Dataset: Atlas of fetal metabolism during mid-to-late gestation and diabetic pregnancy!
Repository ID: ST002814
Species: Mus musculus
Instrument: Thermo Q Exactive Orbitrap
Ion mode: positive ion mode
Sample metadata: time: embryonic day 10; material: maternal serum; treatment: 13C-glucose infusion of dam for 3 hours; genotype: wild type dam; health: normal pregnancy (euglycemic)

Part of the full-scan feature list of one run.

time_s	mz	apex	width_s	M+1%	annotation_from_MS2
113	241.1902	3.3e6	11	12
113	229.1903	1.2e6	11	-
113	155.1061	5.8e5	26	-
113	344.2263	5.6e5	11	-
113	109.1012	4.8e5	34	-
113	450.1739	3.9e5	17	-
113	271.1772	3.9e5	23	-
116	135.1012	5.3e6	11	-
116	172.1327	5.1e6	20	11	C9H18NO2+
116	190.1432	2.7e6	11	-
116	221.1691	2.7e6	23	28
116	434.1793	8.9e5	25	24
116	250.1641	6.8e5	14	-
116	158.1171	6.1e5	26	-
116	170.1534	5.7e5	34	-
116	215.1747	5.1e5	11	-
116	460.2163	4.9e5	8	-
116	274.1638	4.4e5	25	-
116	179.0631	4.1e5	11	-
119	192.1589	2.2e8	11	10	Triisopropanolamine, C9H21NO3 [M+H]+
119	201.1591	6.4e7	9	11
119	302.1950	9.6e6	11	-
119	256.1300	8.4e6	11	-
119	184.1328	4.6e6	9	-
119	174.1484	3.1e6	14	7
119	239.1480	2.9e6	9	-
119	156.1379	1.2e6	14	-
119	449.1427	8.7e5	8	-
119	218.1380	5.9e5	11	-
119	193.1553	5.6e5	9	-
119	202.1432	4.8e5	26	-
119	285.1323	4.2e5	17	-
119	183.1011	3.8e5	26	-
122	200.1446	1.7e6	18	-
122	187.1436	1.4e6	24	-
122	247.1657	1.2e6	12	-
125	304.2597	1.5e6	41	22
125	206.1381	8.6e5	24	-
125	302.2444	5.2e5	44	-
128	114.0913	1.3e6	24	7
130	151.0961	8.5e6	27	-
130	327.3357	7.5e5	73	22
130	385.3410	5.4e5	74	27
130	194.0804	4.4e5	49	-
130	342.3100	4.1e5	76	-
130	462.2961	4.0e5	15	-
134	168.1226	5.5e6	27	6
134	198.0520	4.4e6	24	6	C5H13NO5P+
134	181.0255	2.8e6	18	5
137	188.1276	5.8e5	59	-
140	208.1537	1.9e6	43	10	C9H22NO4+
140	282.4034	7.7e5	25	-
140	282.1562	5.3e5	24	-
155	123.0552	1.2e7	28	6
155	202.1796	4.4e6	40	12	4-Hydroxy-1-(2-hydroxyethyl)-2,2,6,6-tetramethylpiperidine, C11H23NO2 [M+H]+
155	404.3257	3.9e5	19	22
158	130.0860	6.3e5	31	8	C6H12NO2+
162	153.0654	5.0e6	31	7	C7H9N2O2+
171	144.0652	5.1e5	47	9
174	104.0707	1.1e6	154	-
174	282.2719	6.0e5	25	-
180	232.1537	9.6e5	44	12
196	206.0807	1.2e6	35	12	Indolelactic acid, C11H11NO3 [M+H]+
209	134.0598	1.0e6	19	8
212	239.1382	4.6e5	130	-	C12H19N2O3+
215	220.1173	2.0e6	48	10	pantothenic acid, C9H17NO5 [M+H]+
219	173.0917	2.6e6	45	7	C7H13N2O3+
228	258.1691	6.6e5	16	13
232	218.1380	5.4e5	42	15
235	114.0662	8.7e6	32	4
238	132.0653	8.6e5	26	7	C5H10NO3+
241	158.1172	3.3e6	32	9
241	229.1539	7.2e5	42	11
245	166.0858	3.4e7	22	10	C9H12NO2+
245	120.0807	4.0e6	22	8	C8H10N+
245	377.1726	4.9e5	19	17
245	208.1174	4.2e5	29	-
245	114.0551	4.2e5	35	7
251	88.0760	2.4e6	10	-
254	154.1069	9.2e5	22	6
257	88.0760	1.0e7	13	5	C4H10NO+
257	137.0805	2.7e6	22	5
264	86.0968	1.0e6	13	-
264	137.0454	6.2e5	26	6
267	112.0506	1.3e6	25	6
267	228.0971	1.1e6	25	12
267	234.0762	8.2e5	99	7
270	132.1016	3.2e7	45	0
270	144.1015	5.4e6	32	7	C7H14NO2+
270	133.1049	2.4e6	45	3
273	86.0967	1.0e6	19	-
273	217.0675	8.8e5	32	8
273	117.1386	4.3e5	19	-
273	209.0913	4.1e5	26	12
277	204.0459	6.2e5	26	10
277	204.1526	5.6e5	32	13
277	204.1978	4.8e5	26	10
280	204.1223	8.4e7	35	10	C9H18NO4+
280	121.0718	1.3e7	29	14
283	204.1184	1.3e6	32	21
283	204.0902	7.4e5	32	10
283	204.1147	6.8e5	32	14
283	204.2018	5.3e5	29	9
283	204.1325	5.0e5	35	-
283	198.0868	4.5e5	35	10
289	747.2686	9.7e5	35	48
292	118.0994	5.1e5	16	5
292	118.1207	5.0e5	25	5
292	118.0717	4.9e5	19	5
292	118.0531	4.7e5	32	6
296	118.0862	5.2e7	29	6	C5H12NO2+
296	134.1171	1.1e6	10	-
299	248.1484	1.7e6	29	12	CAR 4:0;O, C11H21NO5 [M+H]+
299	133.0315	1.2e6	25	6
299	765.2250	5.4e5	22	49
299	118.1004	5.0e5	16	5
302	150.0579	1.7e7	28	6	Methionine, C5H11NO2S [M+H]+
302	227.0783	9.9e5	19	11
308	188.0701	5.1e6	25	12
308	676.2067	1.8e6	44	47
308	409.1855	1.3e6	16	21	C22H25N4O4+
308	820.2639	5.1e5	19	57
311	205.0966	1.4e7	25	12	C11H13N2O2+
311	134.1172	4.2e6	28	6
311	416.1834	6.4e5	22	18
314	138.0546	1.8e6	28	7	C7H8NO2+
318	405.1407	3.2e6	19	16
318	350.1020	1.3e6	18	10
318	139.0498	5.1e5	25	7
321	332.1456	1.8e6	18	11
321	159.0760	7.7e5	25	8
321	838.2008	5.6e5	37	49
321	434.1204	4.5e5	37	16
324	201.0517	1.5e7	24	5
324	401.0958	2.2e6	18	11
324	304.1144	1.2e6	21	10
324	218.0781	8.7e5	24	5
324	147.1124	6.2e5	34	8	C6H15N2O2+
327	423.0776	1.8e6	25	11
327	223.0334	1.4e6	37	5
327	244.0920	5.8e5	28	11
327	348.1405	4.1e5	18	13
330	318.1301	7.3e6	15	10
330	816.2189	1.8e6	25	49
330	148.0964	1.7e6	25	6	C6H14NO3+
330	185.1644	4.1e5	28	10
333	330.1299	7.2e5	15	12
336	170.0919	4.5e6	19	-
336	329.1727	5.0e5	22	13
339	118.0862	2.9e7	25	6
339	130.0860	3.3e6	22	8	C6H12NO2+
339	616.1744	2.9e6	95	40
339	72.0813	1.0e6	25	5
342	733.2529	1.7e6	22	48
355	133.0604	2.6e6	12	-
355	116.0843	5.9e5	22	8
355	116.0370	5.4e5	16	8
355	116.0581	4.1e5	22	9
358	116.0706	5.4e7	25	0
358	117.0738	4.3e6	22	5
358	327.1571	9.8e5	25	16
358	731.2367	9.1e5	22	51
358	189.1228	7.6e5	26	9
358	231.1331	5.1e5	19	14	C10H19N2O4+
361	116.0566	6.2e5	16	6
361	116.0382	5.0e5	16	8
361	116.0748	4.4e5	22	11
361	116.0828	3.9e5	13	12
361	248.1231	3.8e5	23	16
365	229.1539	6.0e5	26	11
365	116.1043	4.5e5	22	10
368	182.0807	5.3e6	23	10	Tyrosine, C9H11NO3 [M+H]+
368	133.0604	3.6e6	16	7
368	115.0503	9.8e5	26	-
371	161.0916	4.3e5	23	18
374	122.0810	7.9e6	19	4
374	333.1676	9.9e5	19	12
377	162.1119	4.4e7	23	8	C7H16NO3+
377	160.1328	2.9e7	19	9
381	191.1021	3.6e6	23	8	C7H15N2O4+
381	146.1172	1.6e6	20	8	C7H16NO2+
381	166.0527	1.0e6	20	5	Methionine sulfoxide, C5H11NO3S [M+H]+
384	175.1073	8.0e6	19	7
384	234.0763	6.1e5	67	9
384	197.0891	5.9e5	19	6
390	104.0707	1.9e6	75	5	C4H10NO2+
390	148.0601	1.0e6	23	5
400	284.1330	4.9e5	29	14	C10H22NO8+
403	669.1776	5.9e5	31	44
403	169.0352	4.4e5	16	-
403	241.1287	4.4e5	15	11
409	183.0859	5.8e5	18	15
412	159.0509	3.3e6	15	4	C4H7N4O3+
412	163.0596	1.2e6	18	17
412	134.0809	6.8e5	21	6
412	302.0697	5.5e5	18	18
415	198.0967	2.5e7	15	21
415	180.0862	2.6e6	18	22
415	201.1067	2.5e6	15	23
415	713.0642	1.8e6	15	9
415	711.0672	1.6e6	15	9
415	181.0327	9.5e5	18	5
415	717.0583	8.4e5	15	-
415	142.0471	7.8e5	12	-
415	709.0700	7.8e5	15	8
415	158.1535	7.3e5	24	9
415	186.1063	7.0e5	15	-
415	145.0491	5.1e5	15	-
415	239.1382	4.5e5	67	-	C12H19N2O3+
418	120.0654	3.6e7	18	4
418	212.0944	2.8e7	31	8	C7H18NO4S+
418	204.1168	6.1e6	15	1
418	205.0813	3.9e6	18	7
418	102.0551	2.0e6	18	5
418	235.0917	9.2e5	34	9
418	300.1278	8.9e5	12	27
418	74.0605	7.7e5	18	-
418	194.0841	4.6e5	129	9
418	178.0705	4.2e5	15	-
421	231.0968	5.1e5	19	-
421	367.1332	3.9e5	34	-
425	156.0970	7.3e5	22	-
425	234.0762	6.7e5	22	9
425	156.1271	5.9e5	16	-
425	156.0236	5.7e5	16	-
425	178.0582	3.9e5	16	-
428	156.0763	7.2e7	16	7	C6H9N3O2 [M+H]+
428	132.0658	8.6e6	12	-	C5H10NO3+
428	110.0713	2.8e6	22	5	C5H8N3+
428	157.0735	7.2e5	22	-
431	258.1091	9.8e6	19	9	C8H21NO6P+
431	90.0552	4.1e6	9	12
431	156.0563	6.5e5	22	-
431	156.0988	5.3e5	22	-
434	132.0763	1.8e8	12	-	Creatine, C4H9N3O2 [M+H]+
434	203.0519	4.2e6	31	-
434	209.0721	1.6e6	25	-
434	204.0553	1.1e6	28	-
434	205.0588	6.0e5	28	-
434	148.0034	5.3e5	31	-
434	156.0257	4.8e5	22	-
434	206.0621	4.2e5	25	24
437	132.1163	1.6e6	24	8
437	133.0685	6.4e5	19	-
437	270.1172	6.3e5	16	-
437	132.0547	5.9e5	27	-
440	90.0552	1.0e7	15	13
440	132.0359	2.7e6	24	5
440	132.0923	2.6e6	21	5
440	93.0652	2.2e6	18	-
440	132.0718	1.7e6	21	-
440	132.0710	1.6e6	15	-
440	134.0805	1.3e6	21	-
440	215.0688	1.2e6	18	15
440	230.0949	1.1e6	19	-	Ergothioneine, C9H15N3O2S [M+H]+
440	132.0980	7.2e5	12	-
440	309.1279	4.0e5	18	-
443	133.0797	1.2e7	15	3
443	133.0735	2.8e6	21	5
443	132.0604	2.6e6	21	-
443	132.1172	2.5e6	21	5
443	132.0371	1.9e6	19	7
443	132.0805	1.8e6	15	-
443	132.0815	1.7e6	21	-
443	132.0831	7.2e5	19	-
443	132.0343	6.8e5	12	-
443	263.1452	6.6e5	15	-
443	132.0961	5.4e5	21	-
443	132.0859	4.8e5	27	-
443	114.0661	4.1e5	24	-
443	132.0845	4.0e5	21	-
446	126.0218	1.4e7	18	2
446	132.0934	2.3e6	12	5
446	132.0588	1.4e6	24	-
446	251.0356	1.3e6	18	-
446	143.0482	9.4e5	21	-
446	147.0555	8.2e5	12	-
446	84.0446	5.2e5	12	-
449	348.0688	1.6e6	21	11
449	147.0966	1.4e6	21	16
449	147.0698	1.1e6	21	-
449	147.1245	7.6e5	27	-
449	147.0683	3.8e5	27	-
452	147.0759	1.6e8	18	20	Glutamine, C5H10N2O3 [M+H]+
452	130.0497	2.1e7	25	-
452	132.0567	3.5e6	21	-
452	148.0732	1.2e6	15	-
452	101.0711	4.0e5	18	-
455	249.1073	2.4e7	21	9	C9H17N2O6+
455	150.0860	7.7e6	25	13
455	131.0530	4.6e6	21	-
455	147.1226	1.7e6	18	20
455	147.0569	1.6e6	18	-
455	293.1444	1.2e6	15	-
455	147.0944	1.2e6	22	18
455	147.0809	8.1e5	22	-
455	169.0578	7.4e5	15	17
455	190.1180	7.2e5	27	8
455	147.1002	5.3e5	15	18
455	271.0765	4.5e5	18	-
455	294.1478	4.2e5	15	-
455	147.0838	3.9e5	21	-
458	133.0601	1.9e6	24	9
458	147.0282	1.4e6	21	19
461	177.0865	4.4e6	18	6
461	363.1496	1.4e6	12	29
461	239.0630	5.8e5	15	-
464	446.1852	2.3e6	18	18	C16H32NO13+
467	433.1551	1.4e6	12	-
467	292.1131	1.1e6	12	-
467	547.1176	7.2e5	15	-
467	320.1441	4.2e5	12	-
470	217.0813	3.0e7	15	9
470	134.0445	2.2e6	21	-
470	189.0865	1.2e6	15	8
470	511.1067	6.7e5	18	38
470	190.0704	4.9e5	15	-
473	599.6125	2.3e6	15	95
473	898.9154	1.3e6	18	88
473	331.1039	6.7e5	15	-
473	464.0809	5.7e5	15	-
476	293.0967	2.2e8	21	11	EDTA, C10H16N2O8 [M+H]+
476	331.0435	1.5e8	18	11
476	661.0801	1.4e7	15	22
476	372.0701	1.4e7	18	12
476	496.0619	5.6e6	15	32
476	349.0541	3.4e6	15	10
476	335.0363	2.8e6	18	11
476	186.5389	1.5e6	15	16
476	160.0600	1.3e6	21	7
476	653.0914	9.0e5	12	64
476	390.0804	7.4e5	18	-
476	665.0725	5.8e5	15	-
476	661.5816	5.7e5	12	-
476	975.1387	5.7e5	15	56
476	436.0861	5.3e5	15	21
476	353.0252	5.1e5	18	-
476	73.2735	4.2e5	21	-
476	102.0542	4.0e5	15	-
476	991.1171	3.9e5	15	-
476	818.1099	3.8e5	9	71
479	645.1026	7.5e6	12	33
479	293.0796	1.7e6	21	7
479	488.0731	1.7e6	15	54
479	293.0831	1.5e6	18	-
479	106.0500	1.0e6	15	-
479	293.2339	8.8e5	21	-
479	331.1116	7.3e5	18	-
479	293.1189	5.1e5	18	-
479	293.0298	5.0e5	12	-
482	315.0662	6.0e7	18	22
482	499.0573	2.6e6	18	13
482	148.0600	2.3e6	18	14	glutamic acid, C5H9NO4 [M+H]+
482	629.1252	1.9e6	16	46
482	497.0543	1.1e6	13	-
482	498.0569	1.0e6	21	-
482	293.0372	9.5e5	12	-
482	293.1290	4.5e5	18	-
485	184.0728	2.4e6	19	5	C5H15NO4P+
492	176.1025	1.9e7	16	-	Citrulline, C6H13N3O3 [M+H]+
492	177.1059	4.6e6	16	-
492	159.0760	2.9e6	16	-
492	178.1093	1.4e6	16	-
492	162.0756	1.1e6	16	-
492	118.0611	8.5e5	16	-
492	346.0082	8.4e5	19	10
492	160.0794	7.5e5	16	-
492	179.1126	3.9e5	16	23
495	317.0549	7.0e5	22	13
498	355.0100	1.4e6	19	10
498	118.0862	7.1e5	104	6
498	359.0055	5.0e5	16	11
501	235.0869	8.8e5	19	-
501	235.0533	6.3e5	19	9
504	235.0916	7.0e7	19	9
504	257.0610	1.0e6	19	13
504	276.1181	7.9e5	19	-
504	236.0894	4.6e5	19	-
504	298.0873	4.0e5	19	18
507	350.0139	2.2e6	16	-
507	349.0163	2.1e6	16	-
507	351.0108	7.4e5	16	13
507	428.0352	4.4e5	16	12
514	241.0303	8.3e5	16	6	Cystine, C6H12N2O4S2 [M+H]+
514	212.0428	7.3e5	16	4
520	372.1889	3.8e5	26	-
523	263.0865	1.1e6	17	9	C9H15N2O7+
523	104.0708	6.7e5	55	5
530	315.0783	7.9e6	33	11
530	142.0261	4.5e5	17	-
543	307.1123	3.1e6	32	11	C11H19N2O8+
546	511.0195	4.8e5	22	20
549	192.0498	8.7e6	16	7
553	146.0444	9.0e5	16	-	C5H8NO4+
553	413.0428	7.5e5	25	24
553	508.0011	6.2e5	16	11
553	214.0316	6.1e5	13	-
559	316.0685	1.9e6	25	-
562	331.0437	6.5e6	21	12
562	102.0534	2.4e6	12	-
